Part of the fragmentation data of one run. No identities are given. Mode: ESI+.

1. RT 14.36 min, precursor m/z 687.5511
#m/z	RelativeIntensity
99.9233	0.03
101.0714	0.09
184.0734	0.02
191.0191	0.02
193.1191	0.04
222.0963	0.03
224.1574	0.02
263.1682	0.10
264.1544	0.03
278.1817	0.02
307.2611	0.02
378.2966	0.04
392.3686	0.02
425.2592	0.02
545.4178	0.02
547.5563	0.02
567.3959	0.03
587.0880	0.03
587.4615	0.02
616.4924	0.02
626.5057	0.02
643.4470	0.03
649.5531	0.02
684.5672	0.08
684.6280	0.03
685.4335	0.05
685.5406	0.20
687.5545	1.00

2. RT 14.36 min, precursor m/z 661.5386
#m/z	RelativeIntensity
91.0549	0.03
106.0662	0.03
114.0701	0.04
123.0869	0.03
139.0750	0.04
229.1369	0.03
235.1208	0.03
263.1639	0.10
307.7056	0.05
349.3137	0.03
371.2247	0.03
386.4131	0.03
392.2681	0.03
394.2621	0.03
410.2851	0.03
421.3629	0.07
456.3850	0.03
521.4116	0.07
573.4620	0.03
577.4612	0.04
600.5760	0.04
647.5755	0.03
657.5504	0.10
658.5456	0.71
658.6308	0.03
659.4876	0.10
659.5414	0.20
661.5411	1.00

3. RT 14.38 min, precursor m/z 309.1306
#m/z	RelativeIntensity
162.9015	0.09
242.1323	0.12
307.1356	0.19
307.2654	0.11
309.1342	1.00

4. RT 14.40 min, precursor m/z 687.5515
#m/z	RelativeIntensity
81.0720	0.03
101.0785	0.05
122.9705	0.03
176.1486	0.03
222.1250	0.03
246.0843	0.03
263.1661	0.10
281.2452	0.04
290.2808	0.03
307.2759	0.05
347.2478	0.04
358.2469	0.03
378.3759	0.03
380.2195	0.03
383.4272	0.03
447.3625	0.08
501.0328	0.03
520.4385	0.04
545.4451	0.03
547.4447	0.06
590.1770	0.03
608.4627	0.03
613.5184	0.03
622.4773	0.03
684.5689	0.10
685.4428	0.08
685.5350	0.13
687.5568	1.00

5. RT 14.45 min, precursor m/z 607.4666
#m/z	RelativeIntensity
83.0881	0.04
95.0875	0.02
117.1142	0.02
119.0846	0.03
147.1209	0.03
179.1773	0.03
211.1703	0.02
253.2755	0.03
259.1632	0.02
283.2587	0.03
284.2919	0.02
311.2969	0.03
319.1287	0.03
325.2104	0.29
326.2139	0.07
327.2248	0.46
328.2254	0.07
329.2487	0.02
412.9978	0.03
504.4277	0.02
537.5322	0.03
569.5204	0.02
593.1869	0.02
604.5118	0.09
604.6115	0.03
605.3853	0.03
605.5018	0.13
607.4662	1.00

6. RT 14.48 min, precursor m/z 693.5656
#m/z	RelativeIntensity
95.0882	0.01
101.0716	0.04
115.9637	0.02
132.1011	0.03
191.1738	0.03
212.2368	0.02
244.2938	0.02
283.2694	0.02
322.2462	0.02
325.2025	0.02
329.1587	0.02
347.2598	0.01
353.2639	0.02
434.3212	0.01
449.3341	0.02
459.2484	0.02
580.5443	0.02
597.7979	0.01
630.4935	0.02
633.5054	0.03
659.4663	0.03
689.5132	0.01
690.5590	0.07
690.6605	0.01
691.4716	0.04
691.5213	0.03
691.6165	0.01
693.5693	1.00

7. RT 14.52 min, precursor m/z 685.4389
#m/z	RelativeIntensity
123.0336	0.01
177.1597	0.01
178.1346	0.01
263.1635	0.02
279.2670	0.01
313.2783	0.01
331.2880	0.01
356.3560	0.01
359.2925	0.01
420.2771	0.01
476.0779	0.01
552.3185	0.01
567.4243	0.01
570.5007	0.01
586.4848	0.01
609.4107	0.01
614.5189	0.01
629.7968	0.01
640.2607	0.01
641.5407	0.01
665.4649	0.01
682.5437	0.04
683.4785	0.01
683.5585	0.09
683.7402	0.01
685.4374	1.00

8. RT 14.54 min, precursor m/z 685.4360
#m/z	RelativeIntensity
647.4438	0.01
665.4675	0.01
666.4578	0.01
682.5447	0.01
683.5543	0.04
685.4365	1.00

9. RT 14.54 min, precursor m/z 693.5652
#m/z	RelativeIntensity
97.1014	0.01
132.1066	0.01
167.9807	0.01
179.1814	0.01
182.9769	0.01
336.3513	0.01
353.2640	0.01
404.2493	0.01
492.0721	0.01
499.5404	0.01
512.4961	0.01
607.2529	0.01
633.4902	0.01
659.5247	0.01
690.5682	0.01
690.6497	0.01
691.4994	0.01
691.5594	0.01
693.5649	1.00

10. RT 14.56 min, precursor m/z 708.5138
#m/z	RelativeIntensity
184.0723	0.56
185.0799	0.06
186.0775	0.09
251.0540	0.05
327.0797	0.11
363.1671	0.05
383.1381	0.23
439.2019	0.29
440.2028	0.10
441.2005	0.05
495.2672	0.57
496.2724	0.24
497.2809	0.05
551.3297	0.40
552.3324	0.12
553.3257	0.07
607.3369	0.04
607.3910	0.90
608.3987	0.24
663.4540	0.86
664.4550	0.53
665.4633	0.14
691.4660	0.05
704.6013	0.05
705.5773	0.17
706.1382	0.05
706.5446	0.06
708.5167	1.00

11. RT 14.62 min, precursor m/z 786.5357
#m/z	RelativeIntensity
123.0921	0.05
124.0872	1.00
125.0872	0.10
184.0728	0.14
782.5699	0.03
783.5729	0.03

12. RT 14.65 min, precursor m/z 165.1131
#m/z	RelativeIntensity
96.0620	0.07
107.0621	0.09
108.0428	0.05
119.9778	0.12
124.0880	0.05
125.0830	0.14
125.1170	0.05
126.0663	0.07
138.9612	0.06
147.0937	0.08
148.0872	0.18
149.0911	0.06
150.0759	0.06
165.1120	1.00

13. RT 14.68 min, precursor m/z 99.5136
#m/z	RelativeIntensity
79.0036	0.08
88.0051	0.48
89.0134	0.07
91.0558	0.06
97.0111	1.00
98.0084	0.17

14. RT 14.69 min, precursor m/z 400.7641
#m/z	RelativeIntensity
86.0993	0.04
181.0521	0.04
184.0727	1.00
222.0415	0.04
250.0681	0.04
258.0058	0.07
264.2668	0.06
293.1470	0.05
294.1564	0.12
295.1496	0.04
301.1700	0.04
320.1919	0.03
371.2469	0.17
371.7455	0.07
372.2409	0.15
378.7554	0.03
380.2491	0.33
380.7507	0.12
381.2500	0.13
381.7473	0.05
387.7539	0.04
389.2551	0.84
389.7562	0.30
390.2569	0.26
390.7552	0.24
391.2481	0.06
392.2479	0.03
400.7651	0.04

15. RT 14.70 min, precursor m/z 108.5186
#m/z	RelativeIntensity
87.0069	0.51
88.0048	0.10
95.9281	0.07
96.0103	0.22
97.0129	0.54
97.9487	0.09
98.0139	1.00
100.0144	0.04
106.0174	0.21

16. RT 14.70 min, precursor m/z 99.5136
#m/z	RelativeIntensity
74.9391	0.06
87.0049	0.04
88.0054	0.49
89.0039	0.04
90.0015	0.02
92.9525	0.05
97.0108	1.00
98.0090	0.20

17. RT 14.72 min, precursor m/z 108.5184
#m/z	RelativeIntensity
78.0024	0.09
82.0124	0.03
84.0782	0.02
86.0074	0.04
87.0056	1.00
88.0254	0.06
95.0130	0.08
95.0321	0.07
96.0110	0.43
97.0110	0.15
97.9495	0.06
98.0154	0.56
99.0164	0.07
101.0104	0.02
105.0155	0.05
106.0135	0.06

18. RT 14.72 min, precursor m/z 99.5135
#m/z	RelativeIntensity
74.9386	0.03
79.0016	0.14
79.9986	0.04
87.0044	0.06
88.0057	0.28
89.0051	0.05
96.0095	0.19
97.0111	1.00
97.9320	0.02
98.0083	0.14

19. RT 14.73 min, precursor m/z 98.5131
#m/z	RelativeIntensity
77.0052	0.03
78.0007	0.08
79.0019	0.05
82.9990	0.04
86.0083	0.08
87.0057	1.00
88.0052	0.21
88.9334	0.03
90.9511	0.06
91.0089	0.03
91.0287	0.03
95.0135	0.05
95.0318	0.03
96.0110	0.68
97.0108	0.33

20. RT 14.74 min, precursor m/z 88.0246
#m/z	RelativeIntensity
75.0004	0.09
77.0030	0.18
77.0229	0.09
78.0011	1.00
82.9983	0.08
86.0063	0.41
86.1027	0.10

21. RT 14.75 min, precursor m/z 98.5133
#m/z	RelativeIntensity
78.0010	0.07
86.0078	0.04
87.0059	1.00
88.0066	0.06
90.0095	0.02
90.9496	0.08
95.0127	0.13
96.0104	0.76
97.0105	0.09

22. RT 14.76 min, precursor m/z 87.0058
#m/z	RelativeIntensity
75.0128	0.64
77.0068	0.56
78.0026	0.42
82.9759	0.30
84.0177	1.00

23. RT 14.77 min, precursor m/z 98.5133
#m/z	RelativeIntensity
78.0026	0.11
82.9982	0.02
86.0077	0.09
87.0056	0.92
90.9502	0.08
95.0127	0.11
96.0107	1.00
97.0118	0.09

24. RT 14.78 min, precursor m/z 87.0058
#m/z	RelativeIntensity
77.0044	0.86
78.0031	0.56
82.9801	0.23
87.0057	1.00

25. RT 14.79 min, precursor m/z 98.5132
#m/z	RelativeIntensity
77.0012	0.03
77.9996	0.11
86.0102	0.06
87.0054	0.98
88.0055	0.06
89.0028	0.04
90.9525	0.05
95.0126	0.08
96.0106	1.00
97.0114	0.07

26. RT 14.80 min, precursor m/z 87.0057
#m/z	RelativeIntensity
82.9860	0.13
87.0072	1.00

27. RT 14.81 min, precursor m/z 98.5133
#m/z	RelativeIntensity
78.0011	0.09
86.0086	0.08
87.0060	1.00
88.0059	0.03
90.9488	0.07
95.0124	0.04
96.0103	0.80
97.0117	0.04

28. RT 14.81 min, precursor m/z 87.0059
#m/z	RelativeIntensity
75.0119	0.13
77.0048	0.28
84.0163	0.09
87.0065	1.00

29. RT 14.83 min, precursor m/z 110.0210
#m/z	RelativeIntensity
78.0006	0.11
86.0077	0.06
87.0058	1.00
90.9487	0.03
95.0125	0.04
96.0104	0.57
97.0114	0.03
98.0154	0.09
99.0144	0.32
99.9481	0.05
105.0157	0.07
106.0156	0.03
108.0199	0.03

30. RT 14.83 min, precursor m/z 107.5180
#m/z	RelativeIntensity
77.0019	0.07
77.9999	0.08
84.0173	0.14
85.9672	0.11
86.0085	1.00
87.0060	0.18
88.9554	0.03
93.0218	0.26
95.0130	0.67
96.0105	0.20
98.0125	0.03
99.0468	0.03
102.0117	0.07
104.0172	0.04
104.8830	0.03

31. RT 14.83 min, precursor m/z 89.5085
#m/z	RelativeIntensity
78.0011	0.07
86.0087	0.08
87.0058	1.00

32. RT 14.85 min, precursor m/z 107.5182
#m/z	RelativeIntensity
77.0022	0.13
84.0171	0.19
86.0080	1.00
87.0058	0.13
90.9027	0.04
93.0219	0.24
94.0144	0.06
95.0149	0.27
95.0316	0.07
96.0093	0.05
98.0147	0.05
98.9482	0.04
99.9541	0.03
101.9444	0.04
103.0163	0.03
104.0170	0.11
106.0169	0.09

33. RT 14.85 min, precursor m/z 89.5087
#m/z	RelativeIntensity
78.0008	0.07
86.0077	0.09
87.0058	1.00

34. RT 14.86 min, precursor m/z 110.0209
#m/z	RelativeIntensity
78.0009	0.10
86.0077	0.05
87.0056	1.00
88.0059	0.02
95.0128	0.03
96.0106	0.67
97.0095	0.05
98.0152	0.11
99.0143	0.35
99.9495	0.03
105.0153	0.05
108.0193	0.03
110.0205	0.03

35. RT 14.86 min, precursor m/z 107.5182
#m/z	RelativeIntensity
77.0024	0.08
84.0157	0.14
84.9616	0.05
86.0073	0.97
87.0061	0.14
93.0215	1.00
95.0137	0.36
96.0110	0.31
97.0110	0.04
97.9539	0.11
98.0149	0.06
99.0131	0.14
99.9501	0.06
102.0171	0.08
103.9582	0.06
104.0166	0.11

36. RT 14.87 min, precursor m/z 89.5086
#m/z	RelativeIntensity
78.0004	0.09
86.0074	0.06
87.0057	1.00

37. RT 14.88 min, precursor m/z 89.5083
#m/z	RelativeIntensity
78.0014	0.09
86.0079	0.08
87.0055	1.00

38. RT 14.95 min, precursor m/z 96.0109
#m/z	RelativeIntensity
77.0030	0.04
78.0019	0.17
86.0081	0.07
87.0062	1.00
88.9544	0.02
90.9486	0.04
96.0103	0.54

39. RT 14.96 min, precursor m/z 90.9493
#m/z	RelativeIntensity
78.0002	0.08
81.9393	0.03
82.9995	0.02
87.0059	1.00
90.9487	0.08

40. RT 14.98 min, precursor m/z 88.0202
#m/z	RelativeIntensity
74.9402	0.55
77.0031	0.24
78.0019	1.00
82.9984	0.36
84.0171	0.19
86.0082	0.80
86.0986	0.22

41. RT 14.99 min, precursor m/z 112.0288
#m/z	RelativeIntensity
78.0009	0.11
87.0061	1.00
88.0062	0.08
89.0042	0.02
90.9496	0.14
96.0107	0.42
97.0111	0.20
98.0108	0.04
99.0152	0.10
99.9488	0.10
100.9442	0.02
105.0172	0.04
106.0172	0.06
108.9591	0.03
112.0286	0.04

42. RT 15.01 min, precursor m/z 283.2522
#m/z	RelativeIntensity
82.0434	0.36
97.1038	0.39
112.0306	0.37
122.1284	0.35
142.9927	0.26
171.1361	0.23
174.8743	0.26
190.8693	0.29
199.1779	0.29
200.9300	0.24
206.1250	0.27
207.0690	0.38
211.1697	0.23
213.9533	0.31
226.8853	0.24
226.9641	0.26
228.8646	0.26
241.8872	0.40
242.2463	0.26
242.8989	0.26
244.9906	0.27
248.2287	0.25
257.0286	0.29
257.2477	1.00
263.2368	0.30
264.1021	0.32
265.2034	0.29
278.2209	0.30

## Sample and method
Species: Mus musculus
Mass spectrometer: maXis
Sample: method: reverse phase C18, ESI positive, maXis Impact HD; antibiotics: none; extract: ethanol-water (9:1); material: feces; treatment: high-fat diet; health: NASH driven HCC, TGFbrko; strain: FVB; time: 5 months
Title: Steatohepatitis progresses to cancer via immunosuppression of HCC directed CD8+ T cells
